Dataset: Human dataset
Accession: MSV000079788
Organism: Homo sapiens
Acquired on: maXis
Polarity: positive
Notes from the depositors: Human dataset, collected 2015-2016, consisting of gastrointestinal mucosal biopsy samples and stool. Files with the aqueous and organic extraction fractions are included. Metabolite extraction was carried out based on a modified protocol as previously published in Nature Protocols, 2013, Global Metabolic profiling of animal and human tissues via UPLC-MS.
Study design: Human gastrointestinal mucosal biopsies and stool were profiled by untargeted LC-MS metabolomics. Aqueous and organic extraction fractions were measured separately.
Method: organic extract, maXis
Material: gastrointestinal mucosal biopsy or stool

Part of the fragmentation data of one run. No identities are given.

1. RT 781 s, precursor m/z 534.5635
  104.117/7.8
  113.144/8.7
  123.124/10.0
  149.144/8.6
  183.191/6.9
  223.087/8.0
  238.269/8.3
  252.291/9.2
  253.296/7.0
  264.288/100.0
  265.288/10.4
  266.299/6.9
  267.308/6.9
  277.130/7.0
  278.305/48.3
  279.310/10.9
  281.314/12.2
  282.301/29.2
  286.154/7.7
  297.320/8.8
  531.421/9.3
  534.566/7.6

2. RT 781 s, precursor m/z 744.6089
  109.110/7.7
  111.130/3.1
  121.110/4.4
  138.166/3.3
  184.087/19.3
  209.012/3.1
  247.270/4.4
  263.255/11.1
  265.274/5.2
  267.288/5.1
  268.290/4.1
  306.302/8.7
  307.301/6.1
  308.318/3.5
  337.295/3.2
  339.314/4.7
  340.317/4.6
  436.775/3.2
  603.578/100.0
  604.583/43.3
  605.588/13.5
  606.587/3.5

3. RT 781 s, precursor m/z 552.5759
  238.273/3.1
  250.270/19.9
  251.272/3.3
  252.289/12.8
  253.288/3.4
  264.288/100.0
  265.292/18.2
  266.302/4.8
  267.307/2.7
  268.284/3.8
  278.305/52.9
  279.309/10.9
  280.311/2.9
  282.301/22.3
  283.304/5.2
  296.316/8.1
  298.324/2.1
  516.551/2.2
  534.564/6.7

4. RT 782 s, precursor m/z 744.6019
  109.109/6.8
  133.111/3.2
  135.127/4.3
  149.173/3.7
  151.160/3.3
  184.086/21.9
  247.261/3.2
  263.256/10.5
  264.258/3.5
  265.268/10.1
  267.285/4.5
  308.312/12.1
  337.294/9.0
  339.308/4.6
  340.314/3.2
  341.328/5.8
  536.363/3.2
  603.574/100.0
  604.578/38.7
  604.672/6.2
  605.583/21.3
  606.579/5.2

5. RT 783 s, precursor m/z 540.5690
  139.084/5.5
  182.141/6.1
  252.287/11.7
  253.290/8.3
  254.302/6.2
  256.280/21.2
  257.282/5.8
  264.286/100.0
  265.289/26.6
  266.304/22.0
  268.316/7.4
  282.298/19.5
  284.313/23.9
  285.317/7.7
  302.326/10.2
  311.312/12.4
  312.317/5.6
  490.521/6.1
  504.547/6.9
  521.549/6.5
  522.559/9.1
  540.572/15.6

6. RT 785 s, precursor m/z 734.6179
  86.100/4.7
  97.072/4.7
  112.097/5.8
  125.007/9.0
  146.007/4.6
  166.070/5.5
  180.018/3.9
  181.014/4.8
  184.086/100.0
  184.113/10.7
  185.088/14.7
  195.191/5.3
  209.143/4.6
  307.171/5.3
  325.988/4.3
  340.314/4.8
  344.317/4.6
  349.155/4.5
  361.301/4.8
  367.154/3.9
  497.300/3.8
  734.618/5.3

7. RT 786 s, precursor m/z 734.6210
  126.023/6.5
  135.121/5.7
  148.097/7.5
  169.027/4.2
  176.158/4.4
  184.086/100.0
  185.093/12.8
  295.344/4.8
  339.309/9.2
  340.316/3.9
  364.064/3.6
  368.348/5.0
  392.326/3.8
  393.319/4.7
  417.373/3.9
  421.252/4.7
  479.370/3.6
  496.325/4.2
  662.585/3.6
  673.648/4.6
  732.687/3.7
  734.619/16.7

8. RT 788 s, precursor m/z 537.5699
  149.010/2.7
  236.252/2.8
  252.286/5.8
  256.277/4.0
  264.287/39.9
  265.288/4.9
  268.319/5.8
  280.284/2.7
  281.315/14.4
  282.298/100.0
  283.267/2.7
  283.302/20.1
  284.317/3.5
  284.346/2.7
  299.272/2.8
  299.325/30.2
  309.354/2.7
  310.331/5.0
  311.316/5.1
  521.543/3.7
  535.364/6.1
  537.575/4.3

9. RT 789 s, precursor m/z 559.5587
  114.096/0.8
  186.043/0.8
  225.791/0.6
  256.261/0.7
  363.380/0.7
  368.971/0.7
  369.155/0.7
  377.196/1.0
  393.683/0.7
  444.725/0.6
  444.809/0.7
  460.303/0.7
  466.520/0.6
  492.350/0.7
  505.059/0.7
  518.428/0.8
  553.078/0.7
  553.345/0.8
  557.026/0.7
  557.467/0.6
  557.532/0.9
  559.559/100.0

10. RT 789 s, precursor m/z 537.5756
  264.288/13.8
  265.290/2.2
  281.315/18.4
  282.301/100.0
  283.304/21.1
  299.328/20.9
  300.329/7.5
  535.365/3.9
  537.574/2.9

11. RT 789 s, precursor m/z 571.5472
  118.017/7.4
  181.095/5.5
  204.161/6.8
  206.091/6.8
  231.221/7.0
  264.291/6.0
  287.123/8.6
  301.203/9.0
  302.975/6.8
  407.247/6.1
  418.325/7.6
  466.404/5.8
  488.525/7.1
  513.537/7.3
  515.490/8.3
  516.420/6.4
  525.521/9.9
  569.363/8.4
  569.462/7.0
  569.532/12.2
  569.865/7.3
  571.551/100.0

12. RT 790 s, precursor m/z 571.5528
  110.065/10.2
  145.074/8.2
  147.097/8.8
  149.144/9.5
  175.026/10.0
  184.087/8.6
  236.275/10.4
  247.227/12.1
  248.153/7.7
  282.309/8.8
  289.259/10.5
  291.695/7.5
  296.320/10.9
  318.096/7.7
  457.301/7.5
  515.486/10.0
  529.412/10.9
  568.334/11.2
  569.311/12.9
  569.379/11.1
  569.549/20.9
  571.552/100.0

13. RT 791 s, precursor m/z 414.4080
  113.074/9.6
  123.130/7.7
  149.108/9.6
  151.092/10.2
  164.172/6.7
  185.025/8.9
  209.046/6.9
  231.148/9.3
  242.001/8.3
  245.209/8.8
  246.209/8.8
  259.225/10.0
  269.147/8.9
  273.120/7.7
  307.346/7.1
  321.099/8.9
  329.113/9.5
  371.059/7.1
  397.292/7.4
  398.369/8.6
  412.439/10.2
  414.408/100.0

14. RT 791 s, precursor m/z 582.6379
  153.137/7.9
  185.089/7.3
  209.158/9.8
  214.269/14.6
  271.297/8.7
  281.319/32.7
  282.302/100.0
  282.727/7.3
  283.307/12.0
  299.332/31.5
  300.332/22.0
  326.365/20.7
  327.374/9.6
  397.352/7.7
  424.438/8.9
  522.587/8.1
  537.577/23.5
  538.579/22.0
  550.652/10.7
  558.067/9.6
  579.406/18.1
  580.403/7.4

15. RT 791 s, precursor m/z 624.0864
  331.983/3.0
  394.004/4.4
  414.009/3.5
  416.010/4.0
  456.025/4.1
  476.031/4.1
  478.032/4.7
  540.052/17.7
  558.064/4.2
  622.082/100.0
  624.085/2.7

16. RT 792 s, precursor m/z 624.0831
  291.960/2.4
  331.980/3.2
  394.000/4.9
  414.008/2.7
  456.023/3.8
  476.031/3.8
  478.027/7.1
  540.050/14.4
  541.049/3.8
  558.061/6.0
  622.079/100.0
  624.083/2.2

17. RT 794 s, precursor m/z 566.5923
  224.254/2.3
  236.256/13.6
  237.260/2.5
  252.287/20.2
  253.290/4.3
  254.265/2.8
  264.289/100.0
  265.292/24.0
  266.294/3.7
  282.300/19.1
  283.304/5.3
  284.315/2.1
  530.572/2.8
  548.582/7.5
  549.578/3.5

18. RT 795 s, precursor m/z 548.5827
  90.069/2.9
  109.096/3.6
  111.124/2.9
  143.164/2.7
  194.214/3.6
  236.255/15.1
  237.258/2.7
  252.287/9.1
  254.264/3.0
  264.290/100.0
  265.293/24.4
  282.301/20.0
  282.337/2.7
  283.305/4.2
  384.357/2.7
  393.736/2.9
  466.062/2.9
  518.665/3.4
  530.569/4.1
  531.565/3.4
  545.447/3.3
  548.582/5.8

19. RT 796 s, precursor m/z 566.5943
  224.256/3.3
  236.256/24.3
  237.258/4.4
  252.289/13.7
  253.291/2.4
  254.268/4.1
  264.290/100.0
  265.293/20.6
  282.301/16.4
  283.306/3.1
  548.581/3.8

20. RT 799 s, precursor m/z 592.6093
  95.092/4.2
  96.088/2.6
  98.121/3.0
  120.099/2.4
  121.956/2.5
  135.129/2.4
  149.144/3.2
  236.258/3.4
  240.203/2.6
  245.244/3.1
  250.271/15.0
  251.275/5.9
  262.273/100.0
  263.276/30.8
  264.285/4.9
  265.289/3.0
  280.286/9.4
  281.285/7.7
  312.347/4.7
  556.589/3.5
  574.605/5.3
  575.599/7.0

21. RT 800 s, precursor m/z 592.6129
  234.241/6.0
  236.259/9.8
  243.188/2.1
  250.274/6.5
  251.279/4.0
  252.288/2.6
  262.273/100.0
  263.229/2.2
  263.278/20.3
  264.287/11.7
  280.285/16.7
  281.285/2.6
  282.302/3.8
  312.352/2.3
  544.587/3.3
  556.590/4.3
  574.593/7.1
  575.603/3.7

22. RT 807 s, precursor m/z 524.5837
  95.092/5.5
  113.004/6.8
  184.092/5.7
  208.207/7.9
  212.257/4.8
  241.210/4.8
  246.122/5.4
  251.900/5.3
  256.285/23.3
  258.284/5.3
  260.134/4.7
  266.956/6.0
  268.322/100.0
  269.328/25.6
  286.340/10.8
  287.335/4.9
  339.207/5.8
  395.677/7.2
  417.362/6.9
  448.274/6.7
  506.565/10.6
  507.579/8.7

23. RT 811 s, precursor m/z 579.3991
  97.036/13.0
  170.068/15.5
  184.090/14.3
  224.276/14.8
  228.151/12.8
  236.259/78.3
  237.259/13.5
  239.285/13.5
  250.273/100.0
  251.276/22.7
  254.274/24.1
  264.293/68.9
  264.320/16.0
  265.296/20.2
  268.286/24.9
  269.283/17.0
  282.315/13.0
  326.362/16.5
  544.586/21.7
  562.618/19.2
  577.433/17.7
  579.398/79.1

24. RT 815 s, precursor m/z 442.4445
  108.056/6.8
  123.096/7.8
  124.099/5.3
  136.030/7.0
  196.061/5.1
  199.101/10.0
  211.174/4.8
  245.199/5.8
  295.198/5.3
  321.882/5.0
  324.226/7.8
  361.710/5.9
  395.310/6.1
  400.142/6.9
  408.331/7.0
  417.887/5.0
  427.431/4.6
  428.412/5.0
  440.275/6.5
  440.382/4.4
  440.447/9.2
  442.445/100.0

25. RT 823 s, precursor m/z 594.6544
  111.130/5.9
  121.115/5.2
  135.134/5.2
  137.073/6.2
  168.191/6.4
  232.005/6.2
  236.265/69.6
  237.268/8.4
  252.298/20.8
  254.276/14.7
  255.283/8.1
  264.300/100.0
  265.303/34.7
  282.313/19.1
  283.319/9.2
  284.353/5.6
  558.625/6.1
  576.638/12.5
  576.755/5.6
  578.630/5.9
  578.648/5.7
  578.660/6.3

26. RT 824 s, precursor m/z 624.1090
  248.946/2.9
  309.978/3.2
  329.998/3.9
  331.992/2.9
  352.006/3.5
  353.993/4.3
  354.983/3.5
  394.016/6.0
  412.026/4.1
  414.027/3.2
  416.024/3.4
  456.043/5.7
  458.038/5.2
  476.050/8.3
  476.932/3.3
  478.043/7.8
  540.070/14.7
  541.078/4.6
  558.083/8.1
  622.103/100.0
  622.219/3.3
  624.109/8.5

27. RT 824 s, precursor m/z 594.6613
  93.083/7.0
  123.953/9.6
  135.134/6.9
  170.213/7.6
  183.199/9.4
  224.268/21.4
  225.267/10.5
  236.269/100.0
  237.270/15.0
  238.273/6.6
  252.301/9.0
  254.279/12.8
  256.218/9.1
  264.305/79.2
  265.305/15.1
  282.315/6.9
  282.355/9.0
  338.393/6.6
  507.365/7.8
  546.627/13.2
  576.647/13.5
  577.651/8.1

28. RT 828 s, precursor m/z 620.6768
  224.269/10.9
  236.268/45.7
  250.288/10.8
  262.288/42.3
  263.291/17.1
  264.308/12.5
  281.302/10.9
  287.980/12.5
  289.982/10.0
  290.047/13.5
  290.963/12.1
  332.983/12.6
  374.017/12.1
  394.020/19.1
  395.031/11.7
  414.034/9.9
  416.024/11.7
  476.056/18.3
  478.051/12.9
  540.078/100.0
  541.086/13.1
  558.089/22.2

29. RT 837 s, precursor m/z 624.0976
  230.960/2.5
  269.968/3.5
  289.981/4.7
  331.985/6.4
  351.996/3.5
  352.027/3.5
  372.010/2.8
  374.006/3.7
  394.012/5.5
  414.024/3.1
  456.037/4.3
  476.040/7.8
  478.037/7.8
  540.062/22.2
  541.064/3.4
  558.078/4.3
  563.561/2.5
  621.955/2.8
  622.096/100.0
  622.185/5.3
  622.230/3.3
  624.099/7.0

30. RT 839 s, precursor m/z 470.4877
  201.041/7.1
  210.173/7.2
  226.116/6.1
  241.127/4.3
  242.035/7.2
  245.200/7.3
  283.212/6.0
  341.210/7.5
  353.390/4.9
  376.310/4.9
  396.265/6.2
  437.805/8.7
  441.444/7.0
  444.946/7.6
  457.895/5.7
  462.522/4.8
  467.469/5.8
  467.512/4.7
  468.468/5.6
  468.505/4.9
  468.819/4.9
  470.485/100.0

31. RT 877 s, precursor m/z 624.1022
  228.957/2.8
  245.965/2.8
  249.014/3.0
  267.971/2.9
  288.970/2.4
  308.364/3.2
  351.999/4.6
  394.017/7.3
  395.013/3.0
  396.011/2.5
  414.021/3.3
  416.015/5.0
  451.834/3.5
  456.034/6.0
  458.040/3.3
  476.047/3.0
  478.037/7.4
  514.057/2.8
  540.058/11.6
  558.071/8.8
  622.094/100.0
  624.102/3.3

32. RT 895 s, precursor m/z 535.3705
  103.060/10.5
  249.942/7.2
  264.291/9.1
  272.146/8.1
  287.133/8.1
  332.284/9.1
  337.215/8.0
  345.967/6.2
  363.817/8.1
  398.289/5.7
  409.221/6.4
  449.253/8.3
  482.255/6.9
  487.854/8.0
  490.536/8.5
  494.087/8.5
  502.543/6.2
  514.441/7.5
  520.555/7.5
  533.382/8.5
  533.418/6.4
  535.367/100.0

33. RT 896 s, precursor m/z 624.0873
  179.797/3.0
  189.004/2.9
  232.944/2.9
  249.002/3.2
  254.948/2.8
  311.975/3.5
  331.981/3.2
  353.984/4.4
  371.995/2.8
  394.009/5.4
  396.005/4.9
  414.016/8.7
  414.999/4.4
  416.009/4.0
  438.669/3.1
  456.026/5.5
  476.031/7.7
  478.032/3.0
  529.075/2.9
  540.052/12.5
  603.379/3.2
  622.083/100.0

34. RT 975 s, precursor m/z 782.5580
  146.980/100.0
  147.983/3.1
  184.071/22.0
  239.234/3.6
  265.249/3.3
  467.248/4.6
  577.511/33.0
  578.515/11.0
  579.519/2.3
  599.493/50.1
  600.497/20.3
  601.499/4.5
  723.484/38.8
  724.487/17.7
  725.489/4.8
  780.540/2.2
  782.556/72.5

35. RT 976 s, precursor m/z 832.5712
  105.067/4.3
  146.980/93.7
  164.990/3.7
  184.071/38.9
  203.178/4.2
  341.301/14.8
  489.230/9.1
  627.526/22.5
  628.525/13.3
  649.507/100.0
  650.511/42.7
  651.515/12.9
  652.588/14.0
  653.595/6.0
  745.465/4.6
  747.476/5.4
  773.496/73.4
  774.501/40.0
  775.503/9.7
  776.581/9.8
  777.582/5.1
  832.571/97.5

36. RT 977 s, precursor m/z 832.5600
  146.977/100.0
  184.069/69.6
  185.070/4.5
  186.067/4.8
  207.991/5.7
  341.295/12.3
  489.221/4.1
  599.475/4.1
  627.515/16.6
  628.517/7.1
  649.497/88.2
  650.502/45.2
  651.501/12.0
  652.583/11.9
  723.475/4.5
  773.487/59.6
  774.491/36.5
  775.499/9.5
  776.572/13.5
  777.571/4.3
  782.548/4.4
  832.559/89.3

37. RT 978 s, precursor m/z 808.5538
  124.996/2.9
  146.976/31.9
  184.067/100.0
  185.071/5.2
  603.511/7.7
  604.516/3.0
  625.493/15.7
  626.497/6.0
  749.482/12.1
  750.484/6.1
  808.553/20.2

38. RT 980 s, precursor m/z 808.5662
  124.998/2.3
  146.979/31.6
  184.070/100.0
  185.073/3.5
  603.521/8.2
  625.503/16.3
  626.508/8.4
  627.511/2.3
  749.495/11.9
  750.495/7.2
  751.503/3.0
  808.567/16.4

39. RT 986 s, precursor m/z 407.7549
  98.984/15.2
  124.998/42.8
  126.984/17.2
  163.014/67.9
  165.000/15.9
  166.064/19.9
  174.988/31.8
  181.026/26.5
  184.074/87.0
  199.024/14.5
  251.076/16.8
  255.068/17.4
  264.271/33.1
  311.169/20.3
  331.137/28.8
  333.157/24.3
  335.165/100.0
  336.180/16.8
  337.183/77.0
  354.196/22.6
  355.195/53.9
  356.197/31.3

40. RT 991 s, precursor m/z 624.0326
  331.952/2.0
  393.969/3.8
  413.975/2.2
  415.972/2.1
  455.986/2.4
  475.993/2.9
  477.988/4.8
  540.005/12.6
  558.016/4.3
  622.028/100.0
  624.032/2.6

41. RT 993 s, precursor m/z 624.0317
  393.968/2.9
  415.969/2.0
  455.987/2.5
  475.992/2.9
  477.988/5.7
  540.004/12.3
  558.016/4.4
  622.029/100.0
  624.034/3.1

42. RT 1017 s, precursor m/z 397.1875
  113.963/14.9
  115.958/100.0
  133.969/20.0
  188.013/8.5
  247.932/18.5
  256.881/11.1
  269.937/12.4
  270.922/9.0
  271.929/11.1
  275.915/9.0
  277.960/11.0
  295.971/8.2
  309.947/13.5
  311.944/13.2
  316.948/9.2
  316.984/21.0
  326.986/10.5
  331.953/10.4
  353.960/9.5
  373.969/24.3
  375.957/17.7
  393.967/12.2
